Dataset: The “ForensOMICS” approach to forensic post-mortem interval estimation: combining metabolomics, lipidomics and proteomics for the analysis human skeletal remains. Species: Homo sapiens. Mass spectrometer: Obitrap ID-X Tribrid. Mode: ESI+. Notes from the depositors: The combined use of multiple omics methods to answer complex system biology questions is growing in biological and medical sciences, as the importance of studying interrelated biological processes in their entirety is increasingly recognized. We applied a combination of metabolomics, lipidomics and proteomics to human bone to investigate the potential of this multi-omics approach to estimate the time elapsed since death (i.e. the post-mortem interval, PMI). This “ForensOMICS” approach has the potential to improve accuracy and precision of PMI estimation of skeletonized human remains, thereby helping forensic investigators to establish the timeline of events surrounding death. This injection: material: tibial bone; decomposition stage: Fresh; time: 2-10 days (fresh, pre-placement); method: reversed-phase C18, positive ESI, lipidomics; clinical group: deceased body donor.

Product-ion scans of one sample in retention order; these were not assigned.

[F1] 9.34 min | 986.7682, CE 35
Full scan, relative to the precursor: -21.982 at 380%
102.9985 7
118.0295 7
121.1011 8
131.0855 7
142.1232 8
151.1196 8
179.1044 11
338.8979 10
385.7364 10
407.9412 10
568.3091 9
575.5066 16
577.5164 14
601.5192 21
680.2963 10
898.6824 18
959.2159 11
986.7705 100

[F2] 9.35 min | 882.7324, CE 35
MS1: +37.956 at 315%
110.8548 31
124.0493 31
135.1159 31
143.0190 35
143.9422 35
144.1857 34
193.9139 38
290.2119 43
352.0085 43
383.0615 43
416.8513 45
549.4894 61
580.2549 54
641.6041 83
682.5092 45
755.0129 49
765.5980 65
824.6713 100

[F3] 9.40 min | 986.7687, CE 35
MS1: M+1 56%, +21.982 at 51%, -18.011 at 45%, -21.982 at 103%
105.0701 6
109.1014 6
117.0704 4
150.9039 5
168.8377 8
196.9185 5
473.6757 5
575.5024 8
577.5176 12
601.5197 9
679.4932 6
737.3624 7
885.2493 6
898.6827 12
986.7661 100

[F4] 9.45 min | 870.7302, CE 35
92.1295 49
104.1204 42
109.9856 52
116.8851 52
121.1010 61
121.1397 59
129.0604 56
163.1710 69
212.0796 89
318.7114 81
318.9013 94
414.4614 88
498.4410 88
543.4072 100
604.5450 81

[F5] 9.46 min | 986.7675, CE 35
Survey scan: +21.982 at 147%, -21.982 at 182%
105.9000 4
120.8650 4
122.9757 4
150.0525 5
283.8964 5
314.3791 6
493.8157 7
539.3370 7
577.5181 8
578.0314 7
601.5145 7
602.5212 7
641.5016 11
874.1931 7
898.6832 23
986.7657 100

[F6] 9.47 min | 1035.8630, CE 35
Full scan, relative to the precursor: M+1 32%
102.9621 39
132.8311 53
147.1642 60
155.8169 62
271.0819 73
295.1019 87
333.0548 88
404.4203 100
499.0216 77
563.8804 88
570.8176 90
698.3041 78
956.7852 100
967.2355 88
972.6208 87

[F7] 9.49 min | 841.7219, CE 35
93.0245 4
99.9507 6
107.9146 6
109.1013 6
119.9093 6
119.9523 6
127.8261 7
138.0358 8
149.8443 9
184.0735 100
201.0331 10
225.7593 9
347.2966 12
479.0843 10
533.4388 10
776.5789 11

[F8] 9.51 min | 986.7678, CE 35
101.9960 3
121.1012 5
186.0573 5
234.0860 6
339.2906 6
376.9996 6
448.7697 6
557.5847 7
577.5199 13
603.5364 6
823.1991 6
898.6837 12
986.7664 100

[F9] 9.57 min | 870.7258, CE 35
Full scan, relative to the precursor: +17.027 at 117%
121.0649 16
192.8806 21
258.2834 27
315.2956 24
358.9142 23
484.3790 27
492.1461 23
543.4054 100
586.7983 25
603.5351 93
610.3972 24
870.7137 46

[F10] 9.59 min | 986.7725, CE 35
108.0772 6
109.1010 8
114.1217 7
128.9055 7
144.0451 7
162.0935 7
304.7304 12
339.2894 13
534.0167 10
575.5032 10
577.5168 9
777.8556 11
986.7631 100

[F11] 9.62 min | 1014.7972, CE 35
122.9754 18
138.9127 20
139.1662 19
148.8268 21
271.2106 22
313.2739 26
373.3262 24
418.7632 26
575.5052 40
601.5179 49
603.5376 37
848.1629 32
857.6049 28
864.9272 30
1001.5658 31
1014.8008 100

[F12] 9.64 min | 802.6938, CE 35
124.9998 6
184.0734 100

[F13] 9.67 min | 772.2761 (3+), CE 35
167.0557 15
173.4575 11
221.0849 11
225.0434 42
227.0225 8
239.0955 100
295.1037 34
299.0623 52
313.1143 9
355.0711 6
369.1233 40
443.1418 4

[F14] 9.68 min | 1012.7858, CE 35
100.1119 8
133.0860 7
184.7889 8
187.9053 8
239.7375 8
603.5333 17
807.7059 10
912.5287 11
1012.7842 100

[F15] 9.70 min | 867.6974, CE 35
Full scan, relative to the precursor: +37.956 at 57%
103.8985 4
147.0903 4
153.0212 4
162.9430 5
188.9419 5
228.2879 5
265.9913 6
274.8381 6
290.3449 6
426.7921 6
466.8691 6
521.5458 5
529.8522 6
611.4645 6
779.6171 7
867.6968 100

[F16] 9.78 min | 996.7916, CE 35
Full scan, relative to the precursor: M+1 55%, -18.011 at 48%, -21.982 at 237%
101.9435 2
111.0918 2
116.0987 2
128.0462 2
155.9099 2
215.0979 3
230.1721 3
234.2365 3
262.7308 3
307.9989 3
375.9533 3
603.5352 10
714.5381 7
996.7926 100

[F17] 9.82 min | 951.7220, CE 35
95.0855 5
97.1011 4
109.1012 5
111.0916 9
222.7704 4
278.2203 5
280.2649 4
493.3846 4
577.5151 5
578.5234 6
602.5189 6
604.5402 10
605.5466 6
606.5529 5
616.5043 6
669.4693 8
933.7073 5
951.7230 100

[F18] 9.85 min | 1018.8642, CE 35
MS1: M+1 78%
104.9514 56
119.9911 57
122.8879 62
134.9534 59
136.1748 73
141.8654 78
146.1445 72
150.1789 58
163.9173 63
175.0210 68
254.2197 75
267.8654 95
312.2534 81
320.2345 83
340.2564 78
521.7524 100
567.5343 94
604.5372 85

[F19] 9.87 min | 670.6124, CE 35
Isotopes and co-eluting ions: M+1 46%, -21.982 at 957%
670.4781 1
670.6120 100
670.7200 1
670.7451 1

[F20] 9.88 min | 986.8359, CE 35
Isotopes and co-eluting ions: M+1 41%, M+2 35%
105.0699 75
106.9345 64
119.9182 59
127.1712 57
158.1811 76
211.0603 89
236.1617 81
459.1740 86
575.3542 94
577.5223 98
607.0557 90
608.3942 91
626.4188 94
938.0602 100

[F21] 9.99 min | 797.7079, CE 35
89.0596 100
110.9295 38
146.8310 44
158.1365 41
165.8689 45
207.0114 46
227.2001 65
401.4439 59
489.0184 62
498.4163 82
500.0699 60
600.4941 61

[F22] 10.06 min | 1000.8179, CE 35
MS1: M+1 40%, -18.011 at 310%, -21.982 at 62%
100.9527 6
103.9346 5
111.0916 31
113.0433 8
119.8619 7
130.0096 10
145.8852 9
218.1561 9
226.0880 9
280.9614 12
325.7691 9
338.2670 12
559.7168 11
603.5353 16
610.0775 12
832.3661 14
937.6112 14
1000.8165 100

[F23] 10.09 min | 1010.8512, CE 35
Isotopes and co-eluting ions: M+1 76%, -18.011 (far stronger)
105.0700 37
114.0283 37
119.8656 42
133.0860 63
213.2513 53
224.1411 61
240.9964 52
285.2316 50
495.3977 57
561.1531 61
601.5227 62
603.5368 82
604.5387 61
605.5467 100
616.5005 73
617.5054 83
775.6360 76

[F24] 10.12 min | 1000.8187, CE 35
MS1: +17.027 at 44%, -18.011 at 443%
111.0917 36
124.8688 11
130.1592 13
141.0642 15
141.9301 13
145.8714 12
147.8368 12
156.1125 11
254.0259 14
284.1306 14
336.2724 16
500.6620 18
718.5615 19
971.0900 18
985.9031 17
1000.8133 100

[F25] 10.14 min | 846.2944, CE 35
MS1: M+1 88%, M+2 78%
91.0573 10
149.0449 23
167.0556 29
184.0735 4
221.0848 52
225.0433 92
227.0226 12
239.0954 100
281.0519 12
283.0309 5
285.0100 6
295.1038 47
299.0623 63
313.1146 8
369.1237 38
547.4379 5

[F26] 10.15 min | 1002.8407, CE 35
111.0915 53
117.0697 71
139.9270 67
145.0256 48
146.8628 53
168.0076 69
171.1171 77
179.0375 66
184.1932 60
204.7612 77
213.1504 68
217.1534 77
605.5526 86
809.0997 100

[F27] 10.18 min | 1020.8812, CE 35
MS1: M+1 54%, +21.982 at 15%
106.8620 9
167.0306 11
170.1452 12
277.2166 22
298.7819 14
433.4208 14
491.3746 26
493.3904 87
533.4193 43
577.5238 18
603.5359 100
615.4985 74
773.6321 47
857.7244 15
942.2254 16

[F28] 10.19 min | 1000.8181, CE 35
98.0897 10
107.9610 12
111.0914 19
130.1592 12
145.0686 17
147.0511 16
147.0872 15
215.2098 18
1000.8159 100

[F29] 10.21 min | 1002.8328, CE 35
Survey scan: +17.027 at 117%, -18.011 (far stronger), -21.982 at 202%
106.0926 35
109.0058 33
113.9214 31
128.9337 37
135.1431 36
313.3217 60
605.5555 75
630.7925 54
771.8004 65
866.0940 63
879.7462 66
1002.8280 100

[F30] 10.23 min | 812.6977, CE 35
93.9279 28
98.8544 32
107.9734 36
122.8341 32
184.0734 100
227.1283 51
455.0149 48
482.2631 50
485.8761 49
511.4001 86
521.4546 57
592.5498 47
607.5689 85
618.2833 45
670.5801 52
776.9506 62

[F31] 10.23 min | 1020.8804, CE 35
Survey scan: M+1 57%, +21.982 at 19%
129.0343 14
150.1806 17
153.8446 17
198.1612 19
233.1346 18
245.7386 19
263.0619 20
308.7409 20
324.2941 18
433.2461 20
493.3896 35
533.4226 31
603.5368 100
615.4996 49
717.0005 22
773.6281 37
811.0955 21
816.3231 20

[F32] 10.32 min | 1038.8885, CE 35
125.0400 57
127.9103 59
133.0851 61
175.0396 65
495.3841 77
875.2461 86
893.0251 100

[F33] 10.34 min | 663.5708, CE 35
327.0788 21
383.1421 29
383.3323 7
439.2044 58
495.2673 100
551.3294 38
607.3920 35

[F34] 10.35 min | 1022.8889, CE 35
135.1694 65
309.2149 80
386.6743 85
424.2693 90
449.9685 98
661.2198 100
1011.7675 84

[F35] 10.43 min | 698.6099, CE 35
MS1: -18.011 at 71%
81.0705 9
95.0863 12
105.0707 7
109.1020 11
119.0866 5
121.1022 5
133.1022 6
135.1180 12
147.1181 18
149.1338 8
161.1339 20
175.1496 9
189.1656 5
215.1814 5
243.2130 6
257.2289 5
259.2444 5
369.3559 100

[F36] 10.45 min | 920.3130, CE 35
167.0555 34
225.0433 47
227.0221 12
239.0952 100
243.2112 11
261.2219 16
295.1036 38
299.0622 58
369.1234 35
573.4883 17
574.4924 30
575.5040 9
577.5187 14
578.5232 21
599.5064 12
600.5077 36
601.5131 12
856.7483 14

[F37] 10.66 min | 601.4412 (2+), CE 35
133.0860 80
147.3351 20
147.3448 21
147.3550 60
147.3647 40
147.3754 23
173.4545 37
173.4639 100
177.1119 30
284.3491 19
306.7580 19
417.2599 23
440.7494 21
585.4481 37
603.5366 52
931.7031 21
952.2062 21
999.9052 21

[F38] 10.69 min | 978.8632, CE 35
110.8580 37
160.1895 59
168.9028 46
178.8361 44
406.3750 61
566.6176 60
605.5458 68
617.5131 77
765.3437 59
810.5726 100
833.2220 59
893.7131 85
945.5892 63

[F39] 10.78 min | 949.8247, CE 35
96.0411 19
104.0588 25
134.0940 28
178.9081 32
198.0446 32
203.8600 33
330.9679 45
333.2856 41
397.9432 41
577.5173 40
578.5245 56
592.5013 70
618.5204 100
893.7204 79
933.7519 51

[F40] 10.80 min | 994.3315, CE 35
149.0449 21
167.0556 24
221.0847 60
225.0432 80
227.0225 16
239.0953 100
281.0521 12
283.0304 5
285.0103 8
295.1037 37
299.0623 65
313.1147 8
355.0713 7
369.1238 37
603.5352 12
959.8101 4

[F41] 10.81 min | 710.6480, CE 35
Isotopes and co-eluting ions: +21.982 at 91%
87.0448 29
89.0602 41
133.0868 37
264.2698 25
369.3550 36
382.3370 27
383.3353 78
384.1487 22
440.2109 22
441.2131 28
448.9130 19
496.2736 33
497.2781 55
552.3345 32
609.4050 39
659.7580 19
665.4673 100
707.0538 21

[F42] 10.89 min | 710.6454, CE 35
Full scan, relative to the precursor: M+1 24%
89.0602 28
133.0868 24
134.9281 18
177.1134 17
279.2326 18
295.2293 24
355.2341 16
369.3555 100
384.1453 19
440.2104 26
496.2760 27
497.2779 46
547.1633 16
553.3405 33
608.3940 19
609.4017 32
665.4671 61
692.6967 20

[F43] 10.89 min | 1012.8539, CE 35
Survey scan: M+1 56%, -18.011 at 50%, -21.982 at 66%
127.9601 56
129.9926 55
450.5315 86
462.9963 82
481.8253 91
535.7399 100
627.0638 97
646.7010 84

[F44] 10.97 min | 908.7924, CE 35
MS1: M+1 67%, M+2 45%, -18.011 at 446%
93.0698 47
95.0856 58
105.0697 38
109.1012 32
111.0921 31
212.8218 42
575.4973 58
579.5339 87
580.5395 100
581.5424 77
618.5209 53
619.5235 63
752.3687 46
794.8569 49
889.3293 46

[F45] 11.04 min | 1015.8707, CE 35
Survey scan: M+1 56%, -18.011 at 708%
115.8939 47
137.0262 53
159.0908 53
201.8712 61
235.1521 65
272.1974 58
292.7342 67
311.3074 55
349.7775 60
603.5355 100
814.7457 69
895.7352 85
998.1050 72

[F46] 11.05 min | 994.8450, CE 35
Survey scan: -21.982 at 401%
111.9014 24
119.9322 26
154.9800 31
172.9855 27
255.0960 46
275.2089 36
311.2360 44
435.0984 48
452.3380 37
603.5344 100
605.5490 64
921.8348 43

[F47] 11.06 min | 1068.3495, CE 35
149.0451 20
167.0555 23
188.9759 4
221.0846 67
225.0432 88
227.0225 20
235.8872 4
239.0952 100
251.8535 5
281.0515 10
283.0311 6
285.0115 10
295.1035 46
299.0620 66
313.1147 5
369.1232 39
419.8897 6
602.0357 6

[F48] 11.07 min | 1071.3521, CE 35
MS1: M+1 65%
149.0449 35
167.0555 33
221.0845 53
225.0431 89
226.0437 18
227.0226 26
227.0401 16
239.0952 100
240.0959 18
241.0916 21
266.7259 11
281.0510 16
295.1035 28
297.1007 17
299.0617 44
300.0628 23
301.0593 23
371.1223 17

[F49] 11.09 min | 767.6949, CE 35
89.9916 41
94.1079 44
95.0856 71
129.9514 64
137.9932 58
184.1766 76
184.7960 71
240.1323 100
325.7021 91
641.3904 89

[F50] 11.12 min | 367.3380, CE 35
117.0905 90
120.0819 61
142.8659 74
154.8102 58
162.9982 59
296.9644 75
328.9037 69
367.3380 100

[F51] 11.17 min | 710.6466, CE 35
89.0602 43
120.1423 21
133.0869 22
225.2530 31
237.7473 21
367.3404 93
417.8358 22
431.0163 29
440.2115 28
496.2715 43
497.2784 61
553.3367 29
605.1981 22
609.4028 46
665.4673 100
692.6974 56

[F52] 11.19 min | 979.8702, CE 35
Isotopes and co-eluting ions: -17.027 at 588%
112.1122 26
116.0130 22
136.0312 25
294.8389 38
321.3635 35
367.0531 38
440.1406 44
507.8417 42
692.4104 41
767.2982 39
798.9254 40
806.3621 41
921.7497 100

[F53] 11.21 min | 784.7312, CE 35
95.0858 83
98.9333 47
140.9772 71
143.0941 58
144.0110 72
157.8654 68
189.9685 80
192.1242 72
224.2233 81
231.0229 85
629.6271 94
700.0861 100
739.6696 90
771.1209 96

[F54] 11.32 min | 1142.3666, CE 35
133.0858 14
149.0450 36
167.0555 33
210.1664 11
210.1776 13
221.0846 99
225.0433 100
239.0952 93
281.0523 20
283.0308 16
285.0100 17
295.1039 65
299.0620 78
344.3225 14
369.1232 64
413.3698 16
679.5723 14
970.1490 16

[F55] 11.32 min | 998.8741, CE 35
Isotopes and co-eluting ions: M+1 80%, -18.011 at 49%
102.0372 34
120.1346 47
148.9605 60
191.8413 54
298.0648 59
339.1843 64
374.3235 66
589.7051 70
659.7167 72
807.5432 74
982.6921 100

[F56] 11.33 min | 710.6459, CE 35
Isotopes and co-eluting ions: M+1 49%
89.0602 37
113.0767 23
133.0869 31
168.9818 27
369.3559 61
428.3629 28
441.2144 30
443.1230 28
497.2779 85
552.3397 29
553.3369 29
597.4696 26
609.4022 44
665.4671 100

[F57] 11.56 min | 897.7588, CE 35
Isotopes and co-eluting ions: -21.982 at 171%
95.0855 4
123.1170 2
263.2373 2
269.7087 2
277.9057 2
321.2408 6
337.3283 2
357.2628 2
373.7614 2
430.7193 2
577.5208 2
599.5041 15
600.5081 35
615.4977 6
641.5128 6
815.3887 2
880.7488 2
897.7531 100

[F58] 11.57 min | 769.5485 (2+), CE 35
133.0860 100
161.1179 12
173.4539 22
173.4633 98
175.0968 15
177.1124 40
199.1257 10
221.1387 29
229.6515 12
243.1517 10
341.3421 17
353.2184 14
385.3696 12
769.5502 31
916.5677 9
1036.7611 10
1344.9559 13
1492.5269 10

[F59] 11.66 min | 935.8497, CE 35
97.9476 26
108.8681 32
115.9749 33
326.8740 55
543.4396 62
621.6127 51
627.1245 55
648.8410 55
772.0933 63
875.7062 100
877.7220 76
919.6523 58

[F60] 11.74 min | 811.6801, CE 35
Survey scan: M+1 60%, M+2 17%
95.0855 1
103.8602 1
109.1009 1
145.0623 1
158.1131 1
163.1056 1
184.0732 1
243.1208 1
557.4543 1
624.6469 1
638.1625 1
688.5808 1
811.6796 100

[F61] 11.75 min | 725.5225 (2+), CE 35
133.0860 43
138.8049 14
151.3332 9
156.7449 10
163.3899 9
173.4564 100
173.4659 59
177.1124 17
182.9227 11
193.4939 11
199.1255 17
221.1387 25
252.9730 12
299.5765 13
320.1451 10
377.2049 11
382.7716 12
385.6078 13

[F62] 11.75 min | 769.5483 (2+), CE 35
133.0859 100
147.3421 14
147.3539 20
147.3640 25
147.3726 21
147.3824 15
173.4555 40
173.4655 39
177.1120 45
221.1388 39
309.1910 14
385.3700 16
496.4449 13
508.3344 13
524.4708 13
734.8325 13
769.5458 19
1069.0170 14

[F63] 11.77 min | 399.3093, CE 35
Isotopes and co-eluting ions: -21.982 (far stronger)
67.0122 9
74.9840 9
107.9151 9
125.9489 10
246.7756 9
296.2950 11
399.3091 100

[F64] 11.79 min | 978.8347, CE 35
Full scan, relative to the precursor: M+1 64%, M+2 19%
102.8641 44
104.9058 39
105.0344 40
108.0797 50
119.8435 50
133.0858 59
141.0092 61
144.0482 57
178.0807 73
263.8565 78
369.3507 70
613.7506 100

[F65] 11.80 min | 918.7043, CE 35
98.8676 6
121.1009 10
188.8796 10
330.7269 11
341.0798 13
601.5205 18
603.5361 55
605.5526 36
617.5150 43
619.5309 28
675.2009 13
918.7043 100

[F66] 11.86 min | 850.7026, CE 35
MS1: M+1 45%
111.8641 55
120.0822 63
121.9286 56
122.0187 60
133.0699 57
136.9393 75
149.9733 64
211.0230 77
279.7292 84
417.1570 94
638.4994 94
715.0297 96
798.5892 100

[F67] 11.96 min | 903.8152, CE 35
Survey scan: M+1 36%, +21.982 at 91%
92.0798 37
100.1121 100
105.0864 43
107.9180 40
113.8424 41
181.1600 62
347.8187 66
472.9309 72
604.5392 90
617.7933 86
894.7762 76

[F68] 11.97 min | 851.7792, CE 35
95.0854 60
109.1011 46
121.1011 51
135.1168 26
212.9341 31
547.4744 77
549.4895 54
551.4890 26
569.4551 100
571.4705 45
575.5029 72
578.5125 35
595.4724 48
597.4870 95
623.5025 39

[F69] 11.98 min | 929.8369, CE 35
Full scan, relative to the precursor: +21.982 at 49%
100.1121 100
100.9712 20
108.1483 21
110.0206 22
121.0212 26
124.1311 26
125.0175 27
236.9346 37
799.6823 65

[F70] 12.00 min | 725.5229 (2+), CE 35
130.3529 5
133.0860 39
134.0893 9
146.8105 5
147.8759 6
162.0938 5
173.4612 100
177.1124 14
178.7976 6
215.5236 6
221.1385 10
235.5350 7
243.6546 8
252.0086 6
305.9230 7
564.4247 8
718.0087 12
838.2739 8

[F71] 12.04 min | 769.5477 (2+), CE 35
133.0860 97
173.4565 100
173.4661 53
175.0967 13
177.1123 43
199.1255 15
221.1388 23
229.6519 17
318.3273 12
341.3418 17
353.2189 13
495.4413 22
496.4456 38
524.4762 28
769.5474 24
1101.8591 12
1268.8152 12
1345.9551 13

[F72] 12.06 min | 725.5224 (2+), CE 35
133.0861 40
133.4751 4
152.4414 5
167.7620 5
173.4595 100
177.1125 16
191.3662 5
199.1260 8
221.1385 9
229.8556 5
252.5540 6
265.1659 6
341.3398 6
361.5722 6
375.7946 6
617.1841 8
635.3833 6

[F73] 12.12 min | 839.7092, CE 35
94.9962 1
105.8771 2
110.0811 1
232.8360 2
392.0435 2
463.1198 2
537.4905 3
839.7104 100

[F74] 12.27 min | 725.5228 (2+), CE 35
133.0860 100
134.0894 13
173.4564 47
173.4658 29
177.1124 57
199.1262 8
221.1387 26
221.6400 12
283.1753 8
341.3426 22
353.2179 9
481.4634 9
717.5091 11
718.0156 12
1005.6235 13
1049.6429 8
1125.8202 8
1213.8685 8
